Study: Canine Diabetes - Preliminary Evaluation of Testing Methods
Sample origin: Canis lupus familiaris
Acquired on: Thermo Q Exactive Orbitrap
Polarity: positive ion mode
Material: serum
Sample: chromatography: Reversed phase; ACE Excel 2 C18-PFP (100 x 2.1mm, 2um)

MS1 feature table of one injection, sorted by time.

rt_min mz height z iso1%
11.88 89.5066 1.2e6 - -
11.88 188.0614 2.5e5 2 20
11.89 214.0890 2.9e5 - -
11.89 542.8810 2.2e5 - -
11.89 551.3942 4.6e5 - -
11.89 102.0067 2.3e5 - -
11.89 403.7944 2.1e5 - -
11.90 482.3678 3.6e5 1 28
11.91 89.0081 3.5e5 - -
11.91 529.3812 5.9e5 - -
11.91 412.3076 4.3e5 2 47
11.91 171.1376 2.3e5 - -
11.92 282.2055 3.1e5 1 19
11.92 806.5822 2.1e5 - -
11.92 414.7852 2.1e5 2 50
11.92 89.5066 1.2e6 - -
11.93 70.0125 4.3e5 - -
11.93 531.8590 1.9e5 - -
11.93 177.1270 1.9e5 - -
11.95 89.0080 3.6e5 - -
11.95 529.8828 3.2e5 1 14
11.95 572.4360 3.9e5 1 21
11.95 259.1897 3.2e5 1 15
11.95 520.8679 2.7e5 - -
11.95 190.0985 2.1e5 2 19
11.96 89.0081 3.5e5 - -
11.96 762.5561 3.3e5 - -
11.96 646.4541 2.7e5 1 34
11.96 169.1582 2.3e5 - -
11.97 509.8462 2.3e5 2 56
11.97 498.8546 2.9e5 2 59
11.98 507.3682 6.3e5 - -
12.00 89.0081 3.6e5 - -
12.00 102.0607 2.3e5 - -
12.00 624.9431 2.3e5 - -
12.01 89.5066 1.2e6 - -
12.02 507.8698 3.6e5 - -
12.03 102.0071 2.3e5 - -
12.03 593.9148 1.9e5 - -
12.03 487.8327 2.5e5 - -
12.03 477.3430 2.2e5 2 33
12.04 718.5300 3.7e5 1 30
12.04 624.4417 3.5e5 - -
12.04 485.3550 8.2e5 2 55
12.04 602.4281 4.7e5 2 55
12.04 528.4096 3.6e5 - -
12.05 91.5044 7.8e5 - -
12.06 89.5066 1.2e6 - -
12.06 89.0081 4.0e5 - -
12.06 476.8417 3.2e5 - -
12.07 70.0125 4.0e5 - -
12.08 185.1531 3.4e5 1 14
12.08 89.0081 3.2e5 - -
12.09 571.9019 2.0e5 - -
12.09 89.0081 3.8e5 - -
12.09 454.8286 3.3e5 - -
12.10 230.2472 6.3e5 1 14
12.11 580.4156 4.9e5 2 64
12.11 89.5066 1.2e6 - -
12.11 277.1791 1.1e6 1 19
12.11 262.1430 4.4e5 1 18
12.12 463.3418 7.6e5 2 54
12.12 287.1382 2.4e5 1 19
12.12 465.8196 2.7e5 1 18
12.12 675.4676 1.9e5 2 89
12.14 549.8886 2.3e5 - -
12.15 558.4019 6.1e5 2 62
12.16 674.5039 3.5e5 - -
12.16 560.8799 2.1e5 - -
12.16 89.5066 1.3e6 - -
12.16 89.0081 3.9e5 - -
12.17 216.0957 3.3e5 2 26
12.17 443.8063 2.9e5 2 52
12.17 102.0611 2.1e5 - -
12.17 432.8152 2.8e5 - -
12.18 91.5044 8.6e5 - -
12.18 171.1375 6.4e5 1 10
12.18 186.2212 2.8e5 - -
12.18 441.3286 6.6e5 - -
12.19 209.1531 2.8e5 - -
12.19 70.0125 3.9e5 - -
12.19 227.1999 2.0e5 - -
12.20 527.8755 3.1e5 - -
12.21 653.9636 2.1e5 - -
12.21 536.3894 7.0e5 2 61
12.21 441.8304 3.2e5 2 35
12.22 631.9505 2.9e5 - -
12.22 653.4620 3.0e5 1 41
12.22 538.8667 2.1e5 1 26
12.23 484.3833 2.7e5 1 26
12.23 528.3765 2.0e5 - -
12.24 419.8170 2.1e5 - -
12.25 410.8020 2.2e5 2 54
12.25 631.4449 3.8e5 - -
12.25 505.8625 3.4e5 - -
12.25 376.2009 1.9e5 1 25
12.25 82.0221 3.9e5 - -
12.25 421.7929 2.2e5 - -
12.27 514.3760 6.9e5 - -
12.27 419.3154 4.8e5 1 13
12.27 302.2139 4.8e5 1 19
12.27 516.8537 2.5e5 - -
12.27 820.5978 2.4e5 - -
12.27 89.0080 4.0e5 - -
12.28 102.0611 2.0e5 - -
12.29 514.8775 4.0e5 - -
12.29 540.4094 2.8e5 1 30
12.29 506.3641 1.9e5 2 42
12.29 630.4774 3.5e5 - -
12.30 89.0081 4.0e5 - -
12.30 609.9374 3.0e5 2 38
12.31 89.5066 1.4e6 - -
12.33 609.4360 4.4e5 - -
12.33 492.8643 3.9e5 - -
12.33 600.9225 2.0e5 - -
12.34 89.5066 1.3e6 - -
12.34 89.0081 3.9e5 - -
12.34 483.8494 3.1e5 2 63
12.34 494.8404 2.4e5 2 60
12.34 183.1740 2.1e5 - -
12.34 492.3630 7.7e5 1 19
12.34 587.4213 5.1e5 - -
12.34 578.9093 2.2e5 - -
12.35 129.1272 7.8e5 1 9
12.35 111.1165 2.3e5 - -
12.35 89.0081 3.7e5 - -
12.35 89.5066 1.3e6 - -
12.36 776.5718 2.9e5 - -
12.36 329.0042 2.7e5 - -
12.36 327.0071 2.7e5 - -
12.36 185.1531 2.0e5 - -
12.37 89.5066 1.4e6 - -
12.37 102.0065 1.8e5 - -
12.38 587.9244 3.5e5 - -
12.38 468.3075 2.9e5 1 24
12.38 682.4834 2.2e5 2 84
12.39 89.0081 4.0e5 - -
12.40 354.2839 9.6e5 - -
12.40 177.0542 7.3e5 1 11
12.40 223.0958 7.3e5 1 14
12.40 149.0230 1.9e5 - -
12.41 380.2548 1.2e6 1 21
12.41 586.4513 2.7e5 - -
12.41 355.2872 2.1e5 - -
12.43 470.8514 3.3e5 - -
12.43 297.2415 2.0e5 - -
12.43 567.8876 2.2e5 - -
12.43 565.9114 3.2e5 - -
12.43 461.8363 3.0e5 2 54
12.43 556.8964 2.5e5 - -
12.44 191.1425 1.3e6 1 16
12.45 470.3497 6.2e5 - -
12.45 565.4097 5.4e5 - -
12.45 89.0081 4.2e5 - -
12.45 472.8274 2.6e5 2 55
12.45 213.1479 1.9e5 - -
12.45 660.4700 2.8e5 - -
12.47 732.5456 2.7e5 - -
12.47 660.9714 2.0e5 2 47
12.48 543.3964 5.7e5 2 69
12.48 89.0081 4.5e5 - -
12.48 534.8834 2.9e5 2 54
12.50 82.0221 3.4e5 - -
12.50 545.8746 2.3e5 - -
12.50 638.4572 3.3e5 - -
12.51 518.3232 2.5e5 1 31
12.51 450.8141 2.2e5 2 54
12.52 89.5066 1.4e6 - -
12.52 89.0080 4.2e5 - -
12.52 439.8230 2.5e5 2 54
12.52 236.1057 2.3e5 2 28
12.52 258.6166 2.1e5 2 29
12.53 407.3005 8.4e5 1 25
12.53 422.3194 4.9e5 1 14
12.53 768.5368 4.8e5 1 62
12.53 256.2263 3.5e5 - -
12.53 638.9586 2.6e5 - -
12.53 228.1195 1.2e6 2 30
12.53 773.4922 5.2e5 1 43
12.53 257.6190 4.7e5 2 34
12.53 419.2995 2.0e5 1 27
12.53 84.0637 5.5e5 - -
12.54 448.8382 2.9e5 2 35
12.54 120.0253 1.9e5 - -
12.55 89.0080 4.8e5 - -
12.55 542.3226 2.2e5 1 39
12.55 448.3365 5.6e5 - -
12.55 469.3106 7.1e5 - -
12.56 104.1068 4.3e5 - -
12.56 111.1165 5.4e5 - -
12.56 616.4437 3.6e5 2 72
12.57 199.1687 1.0e6 1 13
12.57 209.1531 7.3e5 1 13
12.57 274.1437 3.8e5 2 29
12.57 217.1792 3.0e5 1 14
12.57 89.0081 4.2e5 - -
12.57 70.0125 3.2e5 - -
12.57 278.2082 3.0e5 1 18
12.57 193.1219 2.2e5 - -
12.58 523.8616 2.1e5 2 79
12.58 476.2761 4.0e5 1 27
12.58 521.8852 3.4e5 - -
12.58 688.5192 2.1e5 - -
12.60 89.0081 4.8e5 - -
12.61 521.3834 5.5e5 - -
12.61 512.8704 2.6e5 - -
12.62 191.1426 2.2e5 - -
12.63 219.1122 4.4e5 1 12
12.63 263.1019 2.9e5 1 15
12.63 341.1461 2.2e5 1 21
12.63 89.5066 1.4e6 - -
12.65 594.9321 2.6e5 - -
12.65 278.6383 6.5e5 2 29
12.65 104.1068 3.6e5 - -
12.65 287.6246 3.2e5 2 30
12.66 499.3706 4.9e5 2 60
12.66 426.3231 2.5e5 - -
12.66 490.8570 2.4e5 2 60
12.66 594.4310 3.6e5 - -
12.67 290.2081 2.9e5 1 20
12.67 268.2262 2.1e5 - -
12.67 299.6247 1.8e5 2 37
12.67 91.5044 1.1e6 - -
12.67 542.3228 1.0e6 1 34
12.67 99.0138 1.9e5 - -
12.67 110.9887 1.9e5 - -
12.68 290.6382 2.8e5 2 35
12.68 180.1014 3.4e5 1 12
12.69 494.3230 7.0e5 1 26
12.70 89.0081 5.3e5 - -
12.70 572.4174 3.5e5 - -
12.70 368.2784 5.9e5 1 23
12.70 219.1948 2.0e5 - -
12.70 512.3333 4.6e5 1 27
12.70 667.4779 2.3e5 2 78
12.71 452.2755 2.6e5 1 25
12.71 572.9193 2.5e5 - -
12.72 89.0080 4.5e5 - -
12.73 91.0084 2.1e5 - -
12.76 208.0983 1.1e6 2 26
12.76 437.1924 6.3e5 1 26
12.76 468.8443 1.8e5 2 53
12.76 415.2110 2.4e5 1 27
12.77 645.4612 2.2e5 - -
12.78 89.0081 5.0e5 - -
12.78 299.2572 3.5e5 1 22
12.78 281.2467 2.5e5 - -
12.78 219.1375 2.0e5 2 29
12.78 477.3575 3.9e5 2 53
12.79 550.4054 3.1e5 2 69
12.79 70.0125 2.8e5 - -
12.79 197.5364 2.3e5 2 30
12.81 89.0080 4.7e5 - -
12.81 181.9878 3.4e5 - -
12.82 192.1034 1.1e6 2 26
12.82 378.1562 2.2e5 1 25
12.83 201.1087 2.5e5 2 31
12.84 623.4518 2.2e5 - -
12.84 516.3050 5.2e5 1 26
12.84 104.1068 4.5e5 - -
12.84 276.6223 2.4e5 1 16
12.84 227.1999 2.3e5 - -
12.85 266.6383 1.1e6 2 26
12.85 275.6247 6.0e5 2 30
12.85 296.1381 2.6e5 2 34
12.85 287.1515 2.3e5 2 29
12.85 110.9900 1.8e5 - -
12.86 89.0081 5.2e5 - -
12.86 274.6246 4.0e5 2 30
12.86 344.2783 2.8e5 1 23
12.87 482.3219 1.9e5 1 30
12.88 258.6227 3.1e5 - -
12.89 251.1634 2.6e5 1 12
12.89 528.3889 2.8e5 - -
12.89 299.2184 2.3e5 1 20
12.89 455.3444 2.2e5 2 58
12.90 109.0225 9.0e5 - -
12.90 116.5240 3.0e5 - -
12.90 279.6091 2.5e5 2 30
12.91 91.5044 1.3e6 - -
12.91 270.6227 3.9e5 2 33
12.91 89.0081 5.2e5 - -
12.91 263.1998 5.2e5 1 17
12.91 92.5031 1.9e5 - -
12.92 111.0509 1.8e5 - -
12.92 89.0081 5.7e5 - -
12.92 526.2916 2.4e5 1 29
12.93 110.5218 1.2e6 - -
12.93 110.9891 1.9e5 - -
12.95 281.2467 7.0e5 1 18
12.95 219.1375 7.0e5 2 27
12.95 317.2677 5.9e5 1 19
12.95 228.1238 5.9e5 2 30
12.95 255.1924 2.9e5 1 18
12.95 339.2498 2.5e5 1 26
12.95 287.2209 2.1e5 - -
12.95 185.1532 3.0e5 - -
12.95 233.2104 2.7e5 1 16
12.95 227.1235 2.1e5 2 24
12.95 229.1212 2.0e5 2 33
12.96 288.1340 2.5e5 - -
12.96 484.3845 2.2e5 1 28
12.97 287.6326 9.5e5 - -
12.97 289.6303 7.6e5 2 32
12.97 287.1342 3.1e5 - -
12.98 184.0732 2.1e5 - -
12.99 566.3205 1.3e6 1 29
12.99 299.6325 7.3e5 2 28
12.99 301.6303 5.5e5 2 35
12.99 233.1895 4.0e5 1 24
12.99 293.2101 2.3e5 1 26
12.99 311.2207 1.8e5 1 19
12.99 299.1340 2.7e5 - -
13.00 568.3380 4.1e5 1 36
13.00 277.2157 3.9e5 1 19
13.00 440.3574 3.0e5 1 27
13.00 579.4260 2.0e5 2 61
13.01 506.3790 2.2e5 1 25
13.01 250.1180 5.6e5 1 13
13.01 89.0081 5.1e5 - -
13.01 99.0138 2.0e5 - -
13.02 89.0081 5.1e5 - -
13.03 89.5066 1.4e6 - -
13.03 259.1898 2.7e5 1 17
13.03 267.1104 1.9e5 - -
13.03 258.6228 1.4e6 2 26
13.03 267.6092 1.2e6 2 27
13.03 268.6068 4.5e5 2 30
13.03 266.1109 2.6e5 - -
13.04 526.2920 7.5e5 1 29
13.04 500.2737 4.1e5 1 33
13.04 279.1360 3.4e5 - -
13.04 288.1219 2.1e5 - -
13.04 278.6091 4.0e5 2 35
13.04 270.6227 9.7e5 2 31
13.04 279.6092 8.8e5 2 26
13.04 266.6090 6.8e5 - -
13.04 280.6069 3.2e5 2 33
13.04 524.2739 2.1e5 1 33
13.04 197.1895 2.0e5 - -
13.04 401.2866 1.8e5 1 25
13.05 396.3310 3.5e5 1 25
13.06 133.0328 3.8e5 - -
13.06 89.0081 5.5e5 - -
13.06 91.0084 2.2e5 - -
13.06 111.0509 2.1e5 - -
13.07 335.2205 2.0e5 1 20
13.08 209.1531 8.3e5 1 13
13.08 255.2310 2.2e5 - -
13.10 352.3059 4.0e5 - -
13.10 357.2602 2.2e5 1 29
13.10 335.2778 2.1e5 - -
13.10 292.6489 2.1e5 - -
13.11 301.6303 1.2e6 - -
13.11 299.1340 4.8e5 - -
13.11 299.6325 1.4e6 2 33
13.12 539.8129 3.7e5 - -
13.12 120.0253 6.4e5 - -
13.12 551.3121 5.9e5 2 53
13.12 559.2986 3.0e5 - -
13.12 84.0574 2.2e5 - -
13.12 548.2987 7.0e5 2 49
13.12 302.1316 4.0e5 2 60
13.12 520.0312 1.8e5 - -
13.13 287.1341 9.8e5 - -
13.13 560.2978 5.9e5 2 66
13.13 539.3114 6.0e5 1 16
13.13 528.3081 3.4e5 1 30
13.13 121.0230 2.5e5 - -
13.13 288.1341 8.1e5 - -
13.13 290.6296 4.4e5 2 27
13.13 89.0080 2.9e5 - -
13.13 547.2984 2.3e5 2 67
13.13 239.1271 6.2e5 1 17
13.14 84.0575 2.0e5 - -
13.14 295.1894 2.9e5 - -
13.14 197.1531 2.2e5 - -
13.14 104.1068 7.6e5 - -
13.14 89.0080 4.3e5 - -
13.14 308.2786 3.7e5 - -
13.15 89.5065 1.2e6 - -
13.15 263.1998 2.9e5 1 29
13.15 291.2522 2.4e5 1 22
13.16 89.5065 1.4e6 - -
13.16 228.2680 5.8e5 - -
13.16 431.3146 2.3e5 1 33
13.17 89.0081 5.1e5 - -
13.18 140.0679 1.3e6 1 6
13.18 297.2416 9.4e5 1 20
13.18 111.0508 2.0e5 - -
13.19 279.2311 6.2e5 1 19
13.19 89.5066 1.5e6 - -
13.19 125.9859 3.5e5 - -
13.19 92.5031 1.9e5 - -
13.20 70.0125 2.0e5 - -
13.21 304.6538 2.0e5 2 32
13.21 570.3541 1.1e6 1 35
13.21 313.6401 1.9e5 2 48
13.21 313.2342 2.8e5 1 18
13.22 199.1688 3.9e5 1 14
